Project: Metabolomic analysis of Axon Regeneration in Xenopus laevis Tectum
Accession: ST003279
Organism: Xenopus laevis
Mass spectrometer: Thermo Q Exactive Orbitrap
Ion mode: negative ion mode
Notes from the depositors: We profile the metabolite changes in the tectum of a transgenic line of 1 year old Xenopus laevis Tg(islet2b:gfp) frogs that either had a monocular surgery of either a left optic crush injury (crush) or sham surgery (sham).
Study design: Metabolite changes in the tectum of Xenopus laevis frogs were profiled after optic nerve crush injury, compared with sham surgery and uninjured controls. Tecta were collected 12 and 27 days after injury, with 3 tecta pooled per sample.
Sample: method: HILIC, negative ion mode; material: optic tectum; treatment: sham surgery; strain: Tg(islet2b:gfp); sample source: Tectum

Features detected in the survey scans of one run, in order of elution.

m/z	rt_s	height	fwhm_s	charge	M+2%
158.0718	334	1.9e4	16	-	-
245.9478	334	1.8e4	8	-	-
188.9149	334	1.7e4	16	-	-
125.8983	335	3.0e5	4	-	-
155.8735	335	2.9e5	4	-	-
128.0344	335	2.7e5	4	1	-
164.8356	335	2.3e5	5	-	-
245.0436	335	2.2e5	4	1	28
148.0067	335	2.2e5	4	-	-
204.9439	335	2.0e5	4	-	-
158.9904	335	1.9e5	5	-	-
256.0499	335	1.8e5	4	-	-
146.9379	335	1.6e5	4	-	-
174.0942	335	1.6e5	4	-	-
221.8006	335	1.5e5	4	-	-
135.9703	335	1.5e5	4	-	-
196.9467	335	1.5e5	8	-	-
269.0884	335	1.5e5	4	-	-
127.8965	335	1.4e5	5	-	-
223.0500	335	1.4e5	4	-	-
282.0383	335	1.4e5	4	-	-
185.0758	335	1.4e5	4	-	-
223.7987	335	1.3e5	4	-	-
156.0561	335	1.3e5	4	-	-
120.9269	335	1.2e5	5	-	-
136.9090	335	1.2e5	4	-	-
235.0838	335	1.1e5	4	-	-
272.0096	335	1.1e5	4	-	-
206.0128	335	1.1e5	4	-	-
126.8802	335	1.0e5	4	-	-
157.8718	335	1.0e5	4	-	-
182.0222	335	1.0e5	4	-	-
293.0497	335	9.8e4	4	-	-
189.9312	335	9.4e4	4	-	-
222.0804	335	9.4e4	5	-	-
381.1608	335	9.0e4	5	-	-
225.7959	335	8.9e4	5	-	-
250.1120	335	8.9e4	4	-	-
244.0960	335	8.9e4	4	-	-
194.9151	335	8.7e4	5	-	-
192.0511	335	8.7e4	4	-	-
212.9791	335	8.3e4	4	-	-
262.1203	335	8.1e4	4	1	-
258.9163	335	7.9e4	5	-	-
119.0341	335	7.9e4	4	-	-
254.1249	335	7.6e4	4	-	-
174.9555	335	6.9e4	6	-	-
140.9853	335	6.9e4	4	-	-
236.0962	335	6.9e4	4	-	-
194.1032	335	6.5e4	5	-	-
142.9810	335	6.4e4	4	-	-
264.1359	335	6.1e4	4	1	-
275.1086	335	5.9e4	5	-	-
244.9858	335	5.9e4	4	-	-
136.1067	335	5.8e4	6	-	-
235.9263	335	5.8e4	4	-	-
248.8874	335	5.7e4	6	-	-
249.9421	335	5.6e4	5	-	-
174.8644	335	5.3e4	5	-	-
121.0286	335	5.3e4	4	-	-
228.9942	335	5.1e4	5	-	-
188.9328	335	5.1e4	4	-	-
161.0449	335	5.0e4	4	-	-
185.0216	335	5.0e4	5	-	-
184.8862	335	4.9e4	5	-	-
186.9178	335	4.9e4	4	-	-
258.0470	335	4.9e4	5	-	-
68.9946	335	4.7e4	4	-	-
126.9350	335	4.6e4	5	-	-
263.0180	335	4.6e4	5	-	-
179.9024	335	4.3e4	5	-	-
134.0464	335	4.3e4	5	-	-
186.8832	335	4.3e4	6	-	-
165.0006	335	4.3e4	6	-	-
158.8461	335	4.3e4	7	-	-
117.0184	335	4.2e4	8	-	-
165.0219	335	4.1e4	5	-	-
274.0067	335	3.8e4	6	-	-
144.9912	335	3.8e4	6	-	-
144.9767	335	3.8e4	5	-	-
274.8905	335	3.8e4	5	-	-
299.0990	335	3.8e4	8	-	-
145.0499	335	3.7e4	7	-	-
231.9319	335	3.6e4	6	-	-
142.8959	335	3.6e4	6	-	-
184.0193	335	3.5e4	6	-	-
220.0496	335	3.4e4	6	-	-
146.0452	335	3.4e4	5	-	-
252.1092	335	3.3e4	5	-	-
238.0934	335	3.2e4	5	-	-
297.9597	335	3.2e4	5	-	-
224.0775	335	3.2e4	6	-	-
194.9884	335	3.1e4	4	-	-
182.9882	335	2.9e4	6	-	-
150.9408	335	2.9e4	5	-	-
219.0907	335	2.8e4	6	-	-
161.0715	335	2.8e4	6	-	-
171.8705	335	2.7e4	5	-	-
280.9089	335	2.7e4	6	-	-
149.0448	335	2.6e4	6	-	-
169.8735	335	2.6e4	5	-	-
111.0190	335	2.6e4	7	-	-
166.8327	335	2.4e4	8	-	-
209.0616	335	2.4e4	15	-	-
421.2275	335	2.3e4	5	-	-
115.0391	335	2.2e4	8	-	-
121.0133	335	2.1e4	6	-	-
120.9279	335	2.1e4	6	-	-
196.9122	335	2.1e4	6	-	-
242.0521	335	2.0e4	6	-	-
168.9889	335	2.0e4	7	-	-
276.0180	335	2.0e4	5	-	-
275.0080	335	1.9e4	6	-	-
206.9442	335	1.8e4	5	-	-
122.0238	335	1.8e4	7	-	-
203.9470	335	1.8e4	14	-	-
183.0044	335	1.7e4	16	-	-
332.8493	335	1.5e4	5	-	-
176.8889	335	1.4e4	8	-	-
270.8803	335	1.4e4	6	-	-
187.0973	335	1.4e4	10	-	-
259.9635	335	1.4e4	10	-	-
265.0152	335	1.3e4	12	-	-
325.1850	335	1.2e4	9	-	-
232.1091	336	1.3e5	3	-	-
84.9500	336	1.2e5	4	-	-
260.1408	336	8.8e4	3	-	-
246.1250	336	8.0e4	5	-	-
87.7184	336	6.7e4	5	-	-
107.9928	336	4.0e4	4	-	-
383.1579	336	3.6e4	10	-	-
305.9640	336	3.0e4	7	-	-
87.0076	336	3.0e4	9	-	-
87.7188	336	2.9e4	5	-	-
100.0029	336	2.7e4	13	-	-
87.7214	336	2.6e4	8	-	-
789.4743	336	2.2e4	7	-	-
87.7167	336	2.1e4	4	-	-
144.8940	336	1.9e4	7	-	-
87.7204	336	1.9e4	5	-	-
94.9894	336	1.9e4	12	-	-
238.8583	336	1.9e4	8	-	-
88.0028	337	3.2e4	9	-	-
180.9726	339	2.7e5	5	-	-
102.9557	339	2.7e5	8	-	-
104.9528	339	1.0e5	8	-	-
170.9437	339	5.9e4	8	-	-
92.9269	339	3.0e4	15	-	-
94.9240	339	2.1e4	15	-	-
87.7225	340	2.6e4	5	-	-
87.7209	340	2.4e4	6	-	-
789.4874	340	1.9e4	9	-	-
102.9557	343	2.9e5	6	-	-
248.9607	343	2.4e5	4	-	-
185.0758	343	2.2e5	4	-	-
125.8982	343	2.1e5	4	1	48
256.0498	343	1.7e5	4	-	-
170.9436	343	1.7e5	4	-	-
172.0913	343	1.5e5	6	-	-
264.9348	343	1.5e5	4	-	-
127.0004	343	1.4e5	7	-	-
223.0498	343	1.4e5	5	-	-
157.0111	343	1.3e5	7	-	-
223.7984	343	1.3e5	5	-	-
221.8004	343	1.2e5	5	-	-
148.0066	343	1.2e5	4	-	-
104.9528	343	1.2e5	6	-	-
135.9701	343	1.1e5	4	-	-
157.8717	343	1.1e5	5	-	-
238.9318	343	9.8e4	4	-	-
262.1201	343	9.2e4	4	-	-
182.8962	343	9.2e4	5	1	-
235.0837	343	9.1e4	5	-	-
206.0126	343	8.8e4	4	-	-
156.0560	343	8.7e4	5	-	-
172.0906	343	7.9e4	6	-	-
232.1091	343	7.8e4	5	-	-
260.1408	343	7.5e4	5	-	-
157.8704	343	7.0e4	6	-	-
215.1382	343	6.7e4	5	-	-
230.0784	343	6.6e4	13	-	-
316.9483	343	6.3e4	6	-	-
225.7957	343	6.2e4	6	-	-
332.9225	343	6.1e4	5	-	-
254.9059	343	5.5e4	5	-	-
172.9406	343	5.1e4	5	-	-
116.9275	343	5.0e4	5	-	-
299.0696	343	5.0e4	4	-	-
196.0224	343	4.6e4	6	-	-
252.0992	343	4.6e4	6	-	-
174.0402	343	4.4e4	5	-	-
129.9749	343	4.4e4	4	-	-
165.0005	343	4.3e4	5	-	-
326.9038	343	4.3e4	5	-	-
90.9941	343	3.9e4	15	-	-
323.0602	343	3.3e4	7	-	-
227.0658	343	3.3e4	6	-	-
322.8936	343	3.2e4	7	-	-
239.0774	343	3.0e4	6	-	-
152.9951	343	2.9e4	15	-	-
